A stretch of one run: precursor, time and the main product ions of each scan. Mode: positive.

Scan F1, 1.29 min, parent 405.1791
>15% at m/z 199.064	217.071	245.070	263.082	359.169	360.178.
<15% at m/z 111.105	183.105	246.078	265.085.

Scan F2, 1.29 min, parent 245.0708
>15% at m/z 115.036	123.898	151.118	155.037	192.055	205.084	218.080	235.051	235.103	245.074.

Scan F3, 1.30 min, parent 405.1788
>15% at m/z 199.064	217.075	235.084	245.072	263.082.
<15% at m/z 181.050	227.023	247.073	264.076	359.183.

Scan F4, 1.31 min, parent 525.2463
>15% at m/z 365.133	366.140.
<15% at m/z 184.100	195.031	247.093	337.099	365.020	366.031	367.152	487.143.

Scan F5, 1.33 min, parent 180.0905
>15% at m/z 108.049	115.989	135.054	139.075	140.938	150.090	171.083	180.087.

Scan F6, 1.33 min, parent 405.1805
>15% at m/z 217.070	245.067	263.076	359.167	405.180.
<15% at m/z 199.061	227.057	235.077	246.076	263.037.

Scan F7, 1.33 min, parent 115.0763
>15% at m/z 115.077.
<15% at m/z 97.061.

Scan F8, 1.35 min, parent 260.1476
>15% at m/z 125.088	162.041	162.062	162.079	171.090	180.092	183.058	199.052	217.053	217.075.

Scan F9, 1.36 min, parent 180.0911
>15% at m/z 125.081	125.099	133.018	150.081	169.992	171.082.
<15% at m/z 172.795.

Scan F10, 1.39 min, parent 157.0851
>15% at m/z 97.067	157.083.
<15% at m/z 111.083	121.065	139.061	139.080.

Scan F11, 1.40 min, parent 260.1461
>15% at m/z 125.096	143.104	162.069	171.091	180.087	181.091	199.069	200.058	217.073.
<15% at m/z 171.064.

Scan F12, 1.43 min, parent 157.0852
>15% at m/z 109.107	157.083.
<15% at m/z 141.094.

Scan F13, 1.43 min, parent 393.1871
>15% at m/z 233.079.
<15% at m/z 143.108	183.098	199.081	217.073	233.030	233.128	234.022	234.092	337.077.

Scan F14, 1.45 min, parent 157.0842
>15% at m/z 97.093	115.074	125.003	139.073	141.091	157.081.
<15% at m/z 147.117.

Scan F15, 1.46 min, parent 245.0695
>15% at m/z 95.091	96.089	191.061	217.023	217.080	226.138	227.067	245.066.
<15% at m/z 143.088	228.033.

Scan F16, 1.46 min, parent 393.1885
>15% at m/z 233.081.
<15% at m/z 143.112	149.021	203.062	234.068	267.041	359.108	370.199	372.057	377.191.

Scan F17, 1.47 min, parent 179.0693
>15% at m/z 109.087	123.078	137.061	164.039	175.029	179.073.

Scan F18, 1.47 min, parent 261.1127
>15% at m/z 261.112.
<15% at m/z 143.084	143.104	167.060	181.051	199.068	215.009	217.078	243.117	244.164.

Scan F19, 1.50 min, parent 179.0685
>15% at m/z 105.036	143.100	179.067.
<15% at m/z 125.096	144.114	153.020	157.976	159.022.

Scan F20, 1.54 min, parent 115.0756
>15% at m/z 115.076.
<15% at m/z 74.933.

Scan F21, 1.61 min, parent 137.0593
>15% at m/z 93.070	97.994.

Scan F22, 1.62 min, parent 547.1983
>15% at m/z 337.108	338.102.
<15% at m/z 200.981	233.073	234.074	337.021	386.148	407.050	408.065	477.126.

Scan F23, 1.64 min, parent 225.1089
>15% at m/z 90.912	99.026	151.148	174.018	180.077	209.093.

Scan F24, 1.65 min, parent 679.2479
>15% at m/z 337.103	365.135	366.142.
<15% at m/z 255.109	337.026	337.195	338.048	338.097	365.043	367.116.

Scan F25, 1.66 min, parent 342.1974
>15% at m/z 163.075	183.100.
<15% at m/z 105.011	105.034	106.036	149.061	164.080	181.083	182.087	184.101.

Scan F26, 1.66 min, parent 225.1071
>15% at m/z 225.105.
<15% at m/z 119.088	148.995	151.159	197.055	208.175	217.047.

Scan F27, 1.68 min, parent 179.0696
>15% at m/z 113.968	176.977.

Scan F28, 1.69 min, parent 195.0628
>15% at m/z 173.050	195.064.
<15% at m/z 179.112.

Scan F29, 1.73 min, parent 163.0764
>15% at m/z 105.034	124.076	133.007	139.975.

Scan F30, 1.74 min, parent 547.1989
>15% at m/z 233.077	337.105.
<15% at m/z 223.076	232.041	249.898	338.055	338.102	339.099	372.099	459.191.

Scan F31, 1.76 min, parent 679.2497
>15% at m/z 337.102	338.110	365.132	366.134.
<15% at m/z 338.075	365.061	366.048	367.152.

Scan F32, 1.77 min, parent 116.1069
>15% at m/z 116.106.
<15% at m/z 97.041.

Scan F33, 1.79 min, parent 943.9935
>15% at m/z 471.970	523.158	785.556	792.955	943.999.
<15% at m/z 432.972	628.043	715.185	723.187	904.024.

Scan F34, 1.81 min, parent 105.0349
>15% at m/z 81.947	95.043	105.031.

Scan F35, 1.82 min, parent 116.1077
>15% at m/z 116.105.
<15% at m/z 97.063	108.094.

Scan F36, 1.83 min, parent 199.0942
>15% at m/z 180.071	199.091.
<15% at m/z 91.057	101.051	171.972	176.017.

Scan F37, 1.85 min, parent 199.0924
>15% at m/z 182.084	199.093.
<15% at m/z 85.027	137.131	182.062.

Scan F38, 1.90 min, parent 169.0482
>15% at m/z 141.053	169.047.
<15% at m/z 109.030	111.006	123.112	124.091	126.035	151.057.

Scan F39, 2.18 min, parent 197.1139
>15% at m/z 93.075	110.033	113.964	125.068	151.037	152.050	163.081	179.063	181.052	181.085.

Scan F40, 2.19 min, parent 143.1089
>15% at m/z 97.102	125.052	125.096	143.106.
<15% at m/z 84.952.

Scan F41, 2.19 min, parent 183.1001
>15% at m/z 183.099.
<15% at m/z 113.971	119.076	153.054	159.972	162.026	165.092	165.131	169.051	178.976.

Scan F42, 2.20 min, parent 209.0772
>15% at m/z 209.078.
<15% at m/z 118.943	135.071	153.091	165.069	178.061	181.078.

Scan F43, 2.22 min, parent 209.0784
>15% at m/z 149.058	209.078.
<15% at m/z 97.992	105.036	151.077	167.103	177.161.

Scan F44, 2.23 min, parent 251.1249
>15% at m/z 95.089	193.086	251.123.
<15% at m/z 165.117	183.096	193.050	194.086	235.099	247.019	249.078.

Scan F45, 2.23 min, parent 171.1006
>15% at m/z 171.098.
<15% at m/z 97.067	102.090	125.098	125.987	131.964	142.068	149.999	153.065	153.097.

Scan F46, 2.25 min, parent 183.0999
>15% at m/z 183.099.
<15% at m/z 95.086	136.080	147.063	154.044	159.971	165.064	165.090	171.068	177.988.

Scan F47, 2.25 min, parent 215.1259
>15% at m/z 144.961	178.084	181.090	199.077	215.125.
<15% at m/z 97.059	109.045	139.071	167.106	198.156.

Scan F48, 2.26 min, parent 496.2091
>15% at m/z 115.039	185.082	209.082	281.102	282.111	317.128	337.100	338.114.
<15% at m/z 259.069	409.111.

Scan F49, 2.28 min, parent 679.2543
>15% at m/z 337.107	365.134	366.141.
<15% at m/z 233.074	329.096	338.105	339.120	366.064	367.148.

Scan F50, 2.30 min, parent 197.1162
>15% at m/z 179.087	197.114.
<15% at m/z 95.083	139.070	140.051	151.042	155.058	179.108	181.083	195.101.

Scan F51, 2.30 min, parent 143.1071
>15% at m/z 105.036	143.109.
<15% at m/z 97.051	97.107	106.953	125.062	125.090	125.118.

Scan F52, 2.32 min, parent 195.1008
>15% at m/z 112.987	137.060	148.037	167.069	170.971	179.052.

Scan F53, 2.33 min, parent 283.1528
>15% at m/z 121.099	141.088	149.132	167.146	181.022	213.190	235.090	259.105	260.951	281.136.

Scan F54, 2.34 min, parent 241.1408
>15% at m/z 241.141.
<15% at m/z 101.062	164.077	167.074	169.056	181.130	202.196	207.140	211.139	225.135.

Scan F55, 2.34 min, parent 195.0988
>15% at m/z 195.097.
<15% at m/z 97.067	145.015	157.037	160.077	163.028	163.083.

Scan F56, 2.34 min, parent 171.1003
>15% at m/z 81.072	95.050	107.087	109.107	111.072	153.071	153.095	154.077.

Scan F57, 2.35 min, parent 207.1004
>15% at m/z 99.046	105.036	121.106	122.096	163.033	165.091	177.022	181.094	189.128	204.065.

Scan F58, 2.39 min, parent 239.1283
>15% at m/z 89.064	105.031	161.124	163.074	163.110	185.096	221.106	223.091	223.138	237.108.

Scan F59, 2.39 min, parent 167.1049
>15% at m/z 167.108.
<15% at m/z 105.036	107.088	109.028	109.105	123.079	143.994	145.017	155.064	163.031.

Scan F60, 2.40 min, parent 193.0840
>15% at m/z 175.123	193.082.
<15% at m/z 105.011	179.078.

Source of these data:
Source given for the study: environmental samples
MS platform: maXis
Sample: setting: semi-arid steppe facility; treatment: cadaver decomposition; method: reverse phase C18, positive ESI, maXis II; material: soil swab near human cadaver
Dataset: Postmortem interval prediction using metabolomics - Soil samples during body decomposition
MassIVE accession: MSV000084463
